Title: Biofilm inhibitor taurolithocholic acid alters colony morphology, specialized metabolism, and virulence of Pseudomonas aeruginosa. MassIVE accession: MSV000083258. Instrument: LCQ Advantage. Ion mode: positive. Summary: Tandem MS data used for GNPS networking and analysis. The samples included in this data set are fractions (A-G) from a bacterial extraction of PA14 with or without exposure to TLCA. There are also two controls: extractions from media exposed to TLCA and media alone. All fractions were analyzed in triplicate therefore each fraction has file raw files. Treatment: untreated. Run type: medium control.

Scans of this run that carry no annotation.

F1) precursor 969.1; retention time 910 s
357.8 = 14.1; 438.1 = 20.8; 565.1 = 16.3; 649.1 = 10.6; 701.2 = 27.6; 711.7 = 9.2; 849.3 = 38.4; 870.9 = 14.5; 901.3 = 5.1; 905.7 = 14.8; 908.9 = 17.6; 924.4 = 36.9; 930.3 = 9.5; 937.4 = 79.7; 941.4 = 37.8; 950.5 = 26.8; 969.5 = 100.0

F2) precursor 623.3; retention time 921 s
232.8 = 100.0; 250.5 = 77.3; 287.9 = 12.1; 330.1 = 49.1; 363.6 = 18.9; 441.3 = 32.1; 467.2 = 32.7; 468.1 = 4.5; 478.7 = 30.1; 542.9 = 21.2; 613.5 = 40.0; 622.9 = 96.5

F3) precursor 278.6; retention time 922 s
138.4 = 4.9; 148.7 = 20.2; 166.7 = 41.6; 176.5 = 5.1; 180.6 = 6.0; 198.6 = 5.8; 204.0 = 17.9; 204.6 = 100.0; 219.3 = 12.4; 220.7 = 3.4; 231.5 = 23.5; 250.6 = 37.9; 263.0 = 10.0

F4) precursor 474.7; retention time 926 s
204.7 = 4.4; 316.9 = 27.3; 334.6 = 67.5; 348.1 = 5.8; 348.8 = 5.8; 350.0 = 7.0; 351.1 = 23.2; 352.3 = 100.0; 356.7 = 5.4; 362.7 = 37.5; 365.2 = 4.8; 366.3 = 45.2; 368.4 = 9.6; 370.5 = 7.0; 372.4 = 4.8; 373.3 = 3.5; 378.0 = 14.1; 379.5 = 9.0; 380.3 = 55.0; 381.3 = 4.9; 383.9 = 3.9; 394.2 = 21.7; 464.5 = 3.6; 474.9 = 15.2

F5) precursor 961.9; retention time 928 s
357.2 = 24.7; 429.0 = 25.1; 720.4 = 29.7; 748.0 = 36.7; 763.1 = 6.9; 797.1 = 15.9; 818.0 = 38.3; 819.1 = 34.7; 838.6 = 11.4; 888.4 = 20.9; 900.9 = 100.0; 915.9 = 24.4; 943.1 = 52.9

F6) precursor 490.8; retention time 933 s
240.7 = 6.1; 266.1 = 19.3; 266.8 = 56.2; 280.5 = 25.7; 350.3 = 10.5; 369.0 = 4.1; 378.7 = 100.0; 389.1 = 3.9; 395.6 = 19.7; 400.3 = 8.4; 409.8 = 11.1; 420.9 = 13.3; 443.8 = 14.2; 444.7 = 11.0; 454.8 = 6.6; 470.6 = 10.9; 472.9 = 3.8; 475.3 = 3.0; 484.8 = 3.7; 491.0 = 3.9

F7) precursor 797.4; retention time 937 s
316.0 = 98.4; 448.6 = 8.4; 501.4 = 43.0; 657.0 = 100.0; 763.8 = 27.1; 797.3 = 58.2

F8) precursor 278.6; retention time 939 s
139.0 = 17.9; 148.8 = 14.7; 204.5 = 100.0; 217.6 = 12.7; 222.6 = 5.0; 231.8 = 9.8; 242.8 = 38.0; 246.1 = 4.1; 247.6 = 4.7; 250.6 = 26.9; 260.2 = 8.2; 260.9 = 3.9; 263.6 = 5.9; 265.2 = 8.5; 278.8 = 19.8

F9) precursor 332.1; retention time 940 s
118.7 = 1.6; 143.6 = 1.3; 149.0 = 2.4; 211.8 = 1.6; 240.0 = 1.1; 243.0 = 0.8; 244.9 = 1.5; 286.8 = 2.2; 296.0 = 3.3; 296.8 = 0.9; 299.7 = 1.3; 304.6 = 6.0; 313.6 = 11.3; 314.6 = 8.5; 318.9 = 1.5; 332.0 = 100.0

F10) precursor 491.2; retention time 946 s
261.7 = 4.6; 262.4 = 7.7; 266.5 = 35.3; 297.1 = 6.4; 348.6 = 6.1; 362.1 = 12.6; 364.4 = 4.8; 365.8 = 8.5; 369.3 = 4.0; 376.5 = 12.1; 378.7 = 100.0; 379.7 = 17.8; 382.2 = 5.4; 394.1 = 8.1; 394.9 = 6.9; 407.3 = 15.9; 409.8 = 21.5; 410.5 = 3.9; 414.8 = 7.2; 416.1 = 6.6; 421.0 = 3.5; 426.2 = 5.7; 441.4 = 7.5; 463.0 = 8.5; 463.8 = 17.1

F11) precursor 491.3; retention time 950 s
240.5 = 4.3; 266.6 = 57.4; 285.4 = 16.5; 294.6 = 12.7; 362.5 = 9.0; 365.4 = 4.9; 366.2 = 8.2; 368.0 = 5.3; 377.8 = 4.9; 378.7 = 100.0; 379.8 = 14.1; 390.1 = 4.7; 394.4 = 8.5; 409.9 = 27.2; 420.0 = 4.4; 436.1 = 8.1; 443.0 = 3.4; 444.9 = 5.0; 450.4 = 5.0; 472.8 = 5.2; 474.2 = 5.6; 477.8 = 7.9; 480.0 = 9.0; 491.2 = 17.7

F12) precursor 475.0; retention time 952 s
236.7 = 3.8; 268.5 = 5.3; 282.0 = 3.7; 282.6 = 3.2; 316.7 = 18.3; 333.7 = 3.6; 334.5 = 81.4; 337.9 = 4.2; 343.1 = 5.6; 348.3 = 22.9; 349.3 = 8.5; 350.6 = 13.2; 351.4 = 35.1; 352.3 = 89.8; 357.3 = 5.6; 362.7 = 37.7; 364.9 = 11.5; 366.2 = 53.3; 367.4 = 6.6; 378.0 = 7.3; 380.1 = 100.0; 393.0 = 5.9; 394.3 = 60.1; 406.7 = 3.9; 418.5 = 8.3; 474.9 = 40.9
